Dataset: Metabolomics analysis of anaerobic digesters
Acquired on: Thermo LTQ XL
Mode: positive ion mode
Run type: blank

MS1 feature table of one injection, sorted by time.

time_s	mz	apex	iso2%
533	268.097	2.3e4	-
533	146.094	9.9e3	-
533	98.918	6.9e3	-
533	146.980	5.8e3	-
533	172.152	5.7e3	-
533	270.094	4.8e3	-
534	285.973	6.4e3	-
534	213.934	5.0e3	-
535	206.991	1.1e4	-
535	325.069	1.0e4	-
535	242.087	7.9e3	-
535	345.169	7.5e3	-
535	166.114	7.4e3	-
535	83.060	6.4e3	-
535	56.049	5.6e3	-
536	164.080	8.0e3	-
536	129.102	6.9e3	-
538	60.044	3.2e5	-
538	77.071	9.3e3	-
538	443.335	4.9e3	-
539	81.987	2.7e4	-
539	254.157	9.4e3	-
539	158.985	7.7e3	-
539	79.029	6.6e3	-
540	118.086	4.9e4	-
540	60.057	9.2e3	-
540	95.060	7.8e3	-
541	378.321	7.5e3	-
541	167.963	6.8e3	-
541	60.044	3.3e5	-
541	120.966	8.3e4	-
541	286.122	1.8e4	-
541	105.042	1.3e4	-
541	256.964	1.0e4	-
541	129.102	5.5e3	-
542	286.099	9.3e3	-
542	193.143	6.2e3	-
542	150.094	5.9e3	-
543	181.028	1.8e5	-
543	114.091	1.4e4	-
543	286.102	1.3e4	-
544	243.287	9.4e3	-
544	139.990	8.3e3	-
545	326.067	2.1e4	-
545	112.895	2.1e4	-
545	297.991	2.0e4	-
545	288.117	1.5e4	-
545	164.103	1.4e4	-
545	499.373	1.2e4	-
545	183.047	1.0e4	-
545	98.975	8.0e3	-
545	164.098	5.6e3	-
546	338.967	1.2e4	-
546	124.087	7.4e3	-
548	60.044	3.1e5	-
548	192.141	7.8e4	-
548	309.098	1.6e4	-
548	456.351	9.4e3	-
548	98.918	8.6e3	-
548	242.087	8.4e3	-
548	435.379	5.8e3	-
549	325.072	2.4e4	-
550	523.301	1.3e4	-
550	109.076	7.9e3	-
550	81.044	6.8e3	-
550	107.055	6.6e3	-
550	267.171	1.0e4	-
551	455.347	2.6e4	-
551	382.029	1.1e4	-
551	193.143	7.2e3	-
552	288.117	1.8e4	-
552	105.042	1.4e4	-
552	204.015	1.2e4	-
552	114.091	8.8e3	-
552	56.049	7.4e3	-
552	167.963	7.2e3	-
552	170.146	7.1e3	-
552	95.023	5.4e3	-
553	179.035	1.1e4	-
553	593.199	5.9e3	-
554	60.044	3.6e5	-
554	153.090	4.6e4	-
554	59.073	1.5e4	-
554	98.975	1.2e4	-
554	104.106	1.1e4	-
554	194.610	6.5e3	-
555	117.113	1.1e5	-
555	305.087	6.6e3	-
556	77.071	1.1e4	-
556	200.018	7.0e3	-
556	146.165	6.3e3	-
557	65.019	1.2e4	-
557	166.113	7.7e3	-
557	567.329	6.6e3	-
558	112.895	2.2e4	-
558	155.087	1.5e4	-
558	234.917	6.7e3	-
558	164.120	5.5e3	-
559	286.108	2.7e4	-
559	218.943	1.5e4	-
559	286.097	8.7e3	-
559	362.025	6.2e3	-
559	324.061	8.1e3	-
560	164.113	2.9e4	-
560	345.170	1.7e4	-
561	114.892	9.2e3	-
561	158.985	8.1e3	-
562	140.001	2.1e5	-
562	325.072	3.4e4	-
562	60.349	9.1e3	-
563	310.091	1.5e4	-
563	346.163	1.2e4	-
563	204.015	1.1e4	-
563	114.091	1.0e4	-
563	193.144	7.9e3	-
563	268.082	7.1e3	-
564	77.004	5.6e3	-
565	104.107	1.3e4	-
566	60.044	3.6e5	-
566	123.091	2.4e5	-
566	178.125	3.7e4	-
566	286.097	1.3e4	-
566	391.284	1.2e4	-
566	146.165	1.0e4	-
566	81.044	8.8e3	-
566	217.105	6.4e3	-
566	378.322	6.4e3	-
566	194.609	6.2e3	-
567	196.952	1.1e5	-
567	170.128	8.7e4	-
567	260.044	1.9e4	-
567	146.094	1.4e4	-
567	241.049	1.2e4	-
567	324.061	1.2e4	-
567	182.031	9.8e3	-
567	256.938	8.4e3	-
567	243.287	7.8e3	-
567	269.101	7.8e3	-
567	150.094	7.5e3	-
567	267.172	6.2e3	-
568	114.091	9.1e3	-
568	316.985	1.8e4	-
568	567.328	8.6e3	-
568	155.154	5.7e3	-
569	60.044	3.1e5	-
569	118.086	7.6e4	-
569	240.999	2.3e4	-
569	311.095	7.6e3	-
569	75.099	5.3e3	-
570	507.328	1.1e4	-
571	324.076	9.3e3	-
571	166.113	8.7e3	-
572	326.064	2.4e4	-
572	164.120	8.4e3	-
573	338.967	1.5e4	-
573	354.941	1.4e4	-
573	398.002	1.4e4	-
573	198.950	9.2e3	-
573	171.131	7.2e3	-
574	81.987	4.3e4	-
574	502.372	9.8e3	-
574	378.321	6.6e3	-
576	60.044	3.3e5	-
576	237.978	1.3e4	-
576	65.019	8.3e3	-
576	158.984	6.9e3	-
577	326.067	4.8e4	-
577	309.098	2.8e4	-
577	105.042	1.7e4	-
577	158.996	7.6e4	-
577	325.072	6.1e4	-
577	286.105	3.1e4	-
577	269.098	1.2e4	-
577	114.091	1.1e4	-
577	256.939	1.1e4	-
577	324.060	1.0e4	-
577	305.087	9.3e3	-
577	200.026	9.1e3	-
577	184.045	8.0e3	-
578	98.975	1.4e4	-
579	136.940	2.1e5	-
579	165.109	1.3e5	-
579	96.921	2.1e4	-
579	256.973	2.0e4	-
579	151.096	1.1e4	-
579	194.608	6.8e3	-
579	406.072	6.7e3	-
579	507.328	5.9e3	-
580	289.113	1.6e4	-
580	183.047	1.3e4	-
580	80.993	1.2e4	-
580	384.025	7.6e3	-
581	286.098	1.6e4	-
581	286.127	1.3e4	-
581	164.100	9.5e3	-
581	77.070	9.3e3	-
581	553.207	8.5e3	-
582	60.044	3.3e5	-
582	112.895	1.7e4	-
582	294.929	1.7e4	-
582	382.029	1.5e4	-
583	165.109	1.5e5	-
583	150.094	9.8e3	-
584	114.892	8.7e3	-
584	59.054	5.9e3	-
585	74.096	1.6e5	-
585	321.130	7.7e3	-
585	158.985	6.4e3	-
585	139.991	5.3e3	-
585	123.091	2.2e5	-
585	118.086	1.0e5	-
585	164.079	1.0e4	-
586	254.156	1.0e4	-
586	193.141	7.8e3	-
587	268.096	3.2e4	-
587	305.087	1.6e4	-
587	164.100	1.1e4	-
587	164.095	6.4e3	-
588	286.108	4.9e4	-
588	96.922	1.3e4	-
588	284.084	1.0e4	-
588	286.044	9.7e3	-
588	81.044	6.2e3	-
589	362.025	7.4e3	-
590	64.016	7.4e3	-
591	164.106	4.6e4	-
591	83.060	1.1e4	-
591	146.094	1.0e4	-
592	118.086	3.4e5	-
592	286.106	4.3e4	-
592	164.140	1.1e4	-
592	286.183	9.1e3	-
592	164.118	7.8e3	-
592	399.998	7.7e3	-
592	286.135	6.8e3	-
593	398.002	1.6e4	-
593	384.025	6.5e3	-
594	176.139	2.2e5	-
594	324.061	1.7e4	-
594	164.103	1.7e4	-
594	346.051	1.7e4	-
594	256.964	1.6e4	-
594	200.018	8.6e3	-
594	130.059	6.2e3	-
594	193.141	4.8e3	-
594	326.066	5.4e4	-
594	288.117	2.5e4	-
594	119.089	1.1e4	-
594	156.041	8.5e3	-
594	193.143	7.9e3	-
595	254.157	7.7e3	-
595	89.079	6.6e3	-
596	166.113	1.0e4	-
596	56.049	6.1e3	-
597	201.026	3.6e4	-
597	146.093	1.7e4	-
597	182.031	8.6e3	-
598	171.149	5.6e4	-
598	114.892	7.6e3	-
598	98.918	6.1e3	-
598	378.321	5.7e3	-
599	324.063	1.6e4	-
599	77.071	1.1e4	-
599	243.287	7.8e3	-
599	302.305	6.2e3	-
600	74.096	1.2e5	-
600	341.023	1.3e4	-
601	123.091	2.2e5	-
601	325.072	6.9e4	-
601	303.067	4.7e4	-
601	320.094	2.1e4	-
601	286.129	1.5e4	-
601	402.047	8.1e3	-
602	120.966	1.8e5	-
603	119.089	9.4e3	-
603	166.106	9.9e4	-
603	164.106	4.1e4	-
603	281.189	2.4e4	-
603	156.042	1.2e4	-
603	100.112	7.8e3	-
604	325.072	5.5e4	-
604	112.895	2.3e4	-
604	406.202	9.5e3	-
604	165.116	8.9e3	-
605	114.091	1.3e4	-
605	164.098	1.0e4	-
605	146.165	7.4e3	-
605	155.154	7.2e3	-
605	255.600	6.7e3	-
605	158.984	5.3e3	-
606	286.099	2.0e4	-
606	289.112	1.6e4	-
606	198.950	7.4e3	-
607	164.107	5.4e4	-
607	263.178	2.8e4	-
607	269.101	1.4e4	-
607	286.137	8.3e3	-
607	60.044	7.3e3	-
608	165.109	1.8e5	-
609	207.159	1.1e4	-
609	479.280	1.1e4	-
609	270.093	8.4e3	-
609	83.060	6.7e3	-
610	325.072	7.0e4	-
610	158.012	3.0e4	-
610	286.102	2.2e4	-
610	177.142	1.3e4	-
610	370.295	1.3e4	-
610	287.121	1.2e4	-
610	459.634	1.1e4	-
610	199.180	1.0e4	-
610	56.049	7.7e3	-
610	95.024	5.7e3	-
611	326.067	6.2e4	-
611	286.107	5.6e4	-
611	222.151	2.0e4	-
611	324.062	1.7e4	-
611	435.250	1.6e4	-
611	131.162	1.4e4	-
611	146.093	1.3e4	-
611	324.079	9.1e3	-
611	305.157	8.8e3	-
612	140.001	1.5e5	-
612	324.076	2.1e4	-
612	146.094	1.7e4	-
612	458.635	1.4e4	-
612	306.263	1.1e4	-
612	286.135	9.3e3	-
612	60.043	7.7e3	-
612	77.004	7.2e3	-
613	262.981	1.7e4	-
613	204.016	1.2e4	-
613	553.207	1.0e4	-
614	391.284	1.2e4	-
614	402.046	9.2e3	-
614	194.606	8.3e3	-
614	130.059	6.2e3	-
614	95.060	5.2e3	-
615	204.141	2.8e4	-
616	164.118	1.4e4	-
616	286.131	1.3e4	-
616	362.025	9.6e3	-
616	406.072	6.6e3	-
616	180.987	6.0e3	-
616	594.203	5.5e3	-
617	268.097	3.5e4	-
617	98.975	1.2e4	-
617	269.096	7.2e3	-
618	610.177	1.6e4	-
618	151.096	9.3e3	-
619	59.047	6.7e3	-
620	81.987	4.0e4	-
620	166.114	1.3e4	-
620	237.978	8.1e3	-
620	286.082	7.4e3	-
620	366.054	7.2e3	-
620	164.107	6.7e4	-
620	286.106	5.0e4	-
620	286.123	4.1e4	-
621	243.287	1.0e4	-
621	455.347	9.5e3	-
621	384.025	8.4e3	-
621	284.085	6.8e3	-
621	362.025	5.8e3	-
622	212.086	2.7e4	-
622	345.170	2.5e4	-
622	105.042	2.1e4	-
622	466.623	9.9e3	-
623	384.081	3.4e4	-
623	308.090	1.2e4	-
625	123.091	1.9e5	-
625	354.941	1.5e4	-
625	104.107	8.6e3	-
626	305.087	1.8e4	-
626	81.044	8.3e3	-
627	268.098	4.8e4	-
627	289.112	2.1e4	-
627	338.967	1.4e4	-
627	286.044	1.1e4	-
627	286.089	1.0e4	-
627	131.162	9.9e3	-
627	100.112	9.5e3	-
628	324.076	1.4e4	-
628	406.202	8.3e3	-
629	140.001	1.5e5	-
629	281.189	1.5e4	-
629	151.096	1.0e4	-
629	308.101	9.0e3	-
629	167.110	7.9e3	-
629	217.104	7.1e3	-
629	288.121	1.4e4	-
629	166.112	1.1e4	-
629	98.919	9.6e3	-
629	567.327	9.4e3	-
630	286.126	2.3e4	-
630	502.372	1.1e4	-
631	101.071	6.8e4	-
631	164.106	4.5e4	-
632	324.061	1.3e4	-
632	164.120	1.1e4	-
